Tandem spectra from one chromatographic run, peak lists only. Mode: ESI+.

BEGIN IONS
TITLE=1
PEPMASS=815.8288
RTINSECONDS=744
184.1017 100
185.1087 19
812.7789 9
366.2418 8
536.6613 7
815.8244 7
86.1101 7
308.3593 6
522.6760 6
383.3365 6
560.2072 6
126.0219 5
183.8895 5
534.5072 5
357.2843 5
416.3395 5
813.7810 5
813.8674 5
END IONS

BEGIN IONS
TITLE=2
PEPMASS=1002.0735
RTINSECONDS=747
494.5325 100
508.5443 95
495.5345 86
494.5605 51
466.5389 44
510.5610 42
509.5492 31
536.5667 22
184.0705 22
468.5123 22
445.1126 20
523.6025 16
1000.5721 15
166.0989 15
641.5383 14
467.5383 13
496.5280 13
619.3680 13
END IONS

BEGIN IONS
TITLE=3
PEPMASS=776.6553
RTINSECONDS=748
184.1011 100
522.6707 62
776.6514 50
536.6486 45
267.1237 43
661.7036 36
523.6803 36
186.1010 34
575.5915 28
634.6685 26
775.0026 25
133.1035 24
503.3733 24
551.1880 24
597.5556 24
496.6564 23
421.3540 23
195.1049 22
END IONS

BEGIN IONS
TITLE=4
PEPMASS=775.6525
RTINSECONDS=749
184.1015 100
775.6513 89
267.1280 42
522.6782 33
508.6205 31
536.6538 22
494.5924 22
537.6562 21
95.0974 20
117.1103 18
772.9819 16
155.1422 15
110.1392 15
676.6490 15
631.6722 15
677.6319 15
676.7146 14
296.3528 14
END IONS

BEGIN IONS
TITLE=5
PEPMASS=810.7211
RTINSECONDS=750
184.1019 100
185.1062 31
86.1073 18
810.7156 14
536.6608 12
273.2638 12
808.9834 11
751.6617 11
337.3327 10
147.0048 9
299.2104 9
627.6317 9
133.1034 9
808.6089 9
168.0046 8
752.6559 8
270.2009 8
145.1679 8
END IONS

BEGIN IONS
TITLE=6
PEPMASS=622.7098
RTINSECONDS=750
264.3070 100
252.3026 29
101.0864 22
339.3390 21
619.7002 18
367.4049 15
620.7724 14
202.2443 14
153.1208 13
133.1103 12
124.1048 12
127.1015 12
233.2590 12
336.3851 12
265.1984 12
109.1171 11
265.3036 11
303.2785 11
END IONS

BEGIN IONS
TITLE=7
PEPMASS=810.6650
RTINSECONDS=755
184.0874 100
810.6700 20
536.6187 19
146.9906 17
508.5876 16
808.7751 16
602.5248 15
301.1633 14
712.6936 13
114.0780 13
808.9336 13
601.5547 12
750.6422 12
674.6614 12
89.9778 11
269.3073 11
185.0901 11
509.5881 11
END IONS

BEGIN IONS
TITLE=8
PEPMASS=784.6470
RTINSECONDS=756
184.0887 100
743.5223 17
646.5375 14
164.0216 14
645.5367 12
185.0993 10
124.0963 9
146.9899 9
784.6395 8
530.3163 7
744.5280 7
509.5862 6
647.5474 6
508.5820 6
645.6113 6
98.0682 6
781.0140 6
83.0941 6
END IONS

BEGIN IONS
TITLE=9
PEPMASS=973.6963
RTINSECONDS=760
466.5308 100
973.6871 34
522.6014 30
508.5450 23
467.5410 21
435.4164 20
631.6075 18
468.5081 17
508.5925 17
468.5371 17
509.5401 17
438.4662 17
971.7637 15
101.0679 14
118.0883 14
139.1144 14
509.6164 14
969.6447 14
END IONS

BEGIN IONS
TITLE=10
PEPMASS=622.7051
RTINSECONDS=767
264.3068 100
282.3203 34
265.3105 26
508.6183 24
252.3053 17
604.6935 11
536.6531 9
253.3096 8
620.6923 7
509.6192 7
101.0839 7
178.1611 6
247.2742 6
111.1078 6
113.0927 6
285.3400 6
574.6757 6
97.0906 5
END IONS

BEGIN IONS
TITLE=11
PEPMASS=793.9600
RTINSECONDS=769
508.6194 100
184.0984 53
509.6222 50
536.6512 39
790.6614 28
185.1037 23
537.6623 17
205.1366 16
791.6929 15
649.6018 14
285.2596 13
522.6749 13
323.3491 12
606.6331 11
124.1082 11
523.6918 11
653.6425 10
550.4973 10
END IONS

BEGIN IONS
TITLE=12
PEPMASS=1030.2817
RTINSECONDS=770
522.6736 100
523.6753 49
508.6191 14
524.6776 9
509.6228 8
524.6065 3
173.1830 2
146.9998 2
1026.8901 2
262.2451 2
522.2997 2
END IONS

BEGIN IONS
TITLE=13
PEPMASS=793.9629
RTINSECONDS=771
508.6164 100
184.0978 33
536.6490 21
522.6721 19
789.6631 17
791.6736 13
185.0970 13
649.6105 12
175.1217 12
288.2358 11
503.5689 10
109.1140 10
605.6335 10
670.2866 10
339.3490 9
185.0072 9
192.0245 9
610.6703 9
END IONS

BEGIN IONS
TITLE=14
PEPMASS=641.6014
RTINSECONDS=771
508.6193 100
134.0856 31
136.1051 28
641.6058 23
339.3344 22
101.0852 21
135.1142 21
124.1014 19
483.6503 19
583.7272 18
175.1770 18
153.0259 17
312.3683 17
121.1187 17
311.3502 17
360.3443 17
510.6165 17
580.4608 17
END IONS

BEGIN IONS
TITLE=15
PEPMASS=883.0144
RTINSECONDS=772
883.0095 100
880.0068 63
307.1719 52
325.1867 41
880.9890 38
493.4294 31
375.3949 26
494.7077 26
523.7487 25
381.2640 24
606.7298 23
508.6873 23
53.0032 22
279.1674 21
878.9626 21
253.2921 20
135.1551 19
171.1945 19
END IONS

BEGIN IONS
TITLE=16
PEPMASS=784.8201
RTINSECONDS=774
184.1272 100
279.1693 38
353.2626 17
164.0550 15
508.6902 15
235.1639 14
784.8152 14
86.1183 13
297.1849 11
509.6999 9
185.1285 9
783.0510 9
280.1751 9
645.6745 8
646.6712 8
336.2401 7
782.0717 7
744.6858 7
END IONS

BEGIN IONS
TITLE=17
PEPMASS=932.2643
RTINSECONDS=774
508.6953 100
509.7020 27
510.7035 13
930.0031 11
522.7535 8
523.7553 8
124.1182 8
577.6818 6
63.9156 5
928.9575 5
147.1380 5
392.3598 5
395.4099 5
484.6956 5
423.7397 5
814.9330 5
507.6114 5
261.2623 5
END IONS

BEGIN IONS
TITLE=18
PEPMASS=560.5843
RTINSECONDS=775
560.5839 100
558.6411 27
522.6429 20
517.5373 13
303.2878 12
541.6040 11
177.1544 10
178.1534 10
176.0897 10
361.1999 9
425.4348 8
289.2220 8
544.6804 8
263.1522 8
189.1577 8
377.3161 8
167.1651 7
557.6738 7
END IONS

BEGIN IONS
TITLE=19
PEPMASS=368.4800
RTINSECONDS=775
111.1362 100
324.3769 99
366.4327 90
163.1692 87
303.2498 79
165.1253 74
95.1011 70
101.0860 70
124.1066 68
213.1429 67
159.1490 65
325.2619 63
157.1240 62
275.3219 62
135.0943 58
366.3376 58
234.1235 57
345.8826 57
END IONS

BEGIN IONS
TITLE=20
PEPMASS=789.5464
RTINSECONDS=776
184.0720 100
789.5443 82
508.5457 26
279.0839 17
786.5713 14
185.0708 11
645.4863 9
353.1625 8
297.0912 7
786.5043 7
298.0983 6
523.5875 6
677.4546 6
253.2185 5
677.4213 5
729.5364 5
743.4534 5
509.5452 5
END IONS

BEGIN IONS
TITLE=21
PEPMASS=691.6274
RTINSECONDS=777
691.6251 100
689.6160 24
181.1236 22
577.4742 20
522.6910 19
424.5127 18
264.3117 18
688.7778 15
579.4886 15
689.7543 14
494.6695 14
689.7873 14
137.1193 13
463.4732 13
184.1880 13
427.7670 13
182.1298 12
252.3096 12
END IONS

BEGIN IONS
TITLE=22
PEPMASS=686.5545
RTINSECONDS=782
241.0690 100
297.1349 45
242.0742 26
181.1263 23
239.0485 22
179.0708 21
195.0632 21
221.0431 21
128.1060 21
215.1368 19
136.0555 19
310.2844 18
269.1216 18
104.1051 18
152.0514 18
388.2812 17
150.1236 17
316.1504 16
END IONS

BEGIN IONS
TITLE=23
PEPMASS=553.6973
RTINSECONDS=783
551.7246 100
550.7208 86
93.0896 19
311.3442 18
136.9472 16
270.3394 16
509.6938 16
101.0920 15
298.3684 15
210.1175 15
269.1640 15
313.3752 14
482.0205 14
124.1025 14
549.8955 14
88.0852 13
218.0612 13
256.3057 13
END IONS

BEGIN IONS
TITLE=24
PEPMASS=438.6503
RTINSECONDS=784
438.6536 100
106.0994 15
307.3336 9
83.1081 9
207.1635 9
137.1753 9
95.0085 8
147.1299 8
217.0073 8
265.2963 8
290.8141 7
310.3665 7
325.3128 7
97.0934 7
109.1354 7
385.7296 7
403.4094 7
399.4180 6
END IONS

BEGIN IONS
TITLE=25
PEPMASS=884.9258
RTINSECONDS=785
884.9177 100
325.2037 55
882.0589 47
381.2831 38
605.7529 38
623.6276 35
883.0545 35
560.6836 32
375.2953 30
307.1868 30
374.2837 28
392.3082 27
393.3046 25
349.3495 24
326.2003 21
207.1778 21
544.4959 21
468.2513 20
END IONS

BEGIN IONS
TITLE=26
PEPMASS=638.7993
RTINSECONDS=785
101.1031 100
508.7208 33
509.7383 22
635.7890 17
95.1132 17
254.2322 17
636.7786 15
109.1374 14
221.1921 14
303.3384 14
618.7645 14
195.2022 14
197.1069 14
427.4987 14
571.5795 13
124.1324 13
350.3553 13
635.7520 13
END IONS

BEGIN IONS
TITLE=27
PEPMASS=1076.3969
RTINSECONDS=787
520.6862 100
521.6898 38
502.6700 8
522.6954 7
538.7050 7
539.7050 6
503.6797 5
520.7703 5
523.6935 4
536.7598 4
521.7703 4
522.7684 4
561.6841 3
537.7606 3
508.6603 2
362.2257 2
490.6670 2
190.1879 2
END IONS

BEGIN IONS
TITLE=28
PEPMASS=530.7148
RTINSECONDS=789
530.7151 100
124.1320 22
307.3073 21
211.1868 21
207.1783 18
482.4857 18
528.7466 18
157.1464 18
172.1772 17
457.5352 17
337.3145 17
217.2394 16
133.1349 15
400.3311 15
437.4078 15
393.4550 14
515.6690 14
371.2891 14
END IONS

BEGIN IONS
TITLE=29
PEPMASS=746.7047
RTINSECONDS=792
184.1061 100
605.6564 47
606.6583 29
225.1744 14
266.3041 9
89.0759 7
385.3393 7
175.1439 7
313.3272 6
535.4658 6
621.7304 6
522.6850 6
606.0523 6
214.1536 6
277.1541 6
537.6947 6
168.1060 6
523.6992 6
END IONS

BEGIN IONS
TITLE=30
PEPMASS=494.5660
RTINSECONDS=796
494.5644 100
184.0716 11
242.2805 10
294.8006 10
309.7889 10
212.0690 9
311.0217 9
492.5647 8
292.9978 8
213.0428 8
270.1369 8
317.7998 8
164.9284 8
376.9396 8
156.9760 7
216.0213 7
317.9557 7
312.0182 7
END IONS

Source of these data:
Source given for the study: Pseudomonas aeruginosa group
MS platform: maXis
Setting: pH 8.5
Material: sputum culture in artificial CF medium
Study: WinCF pH Experiments
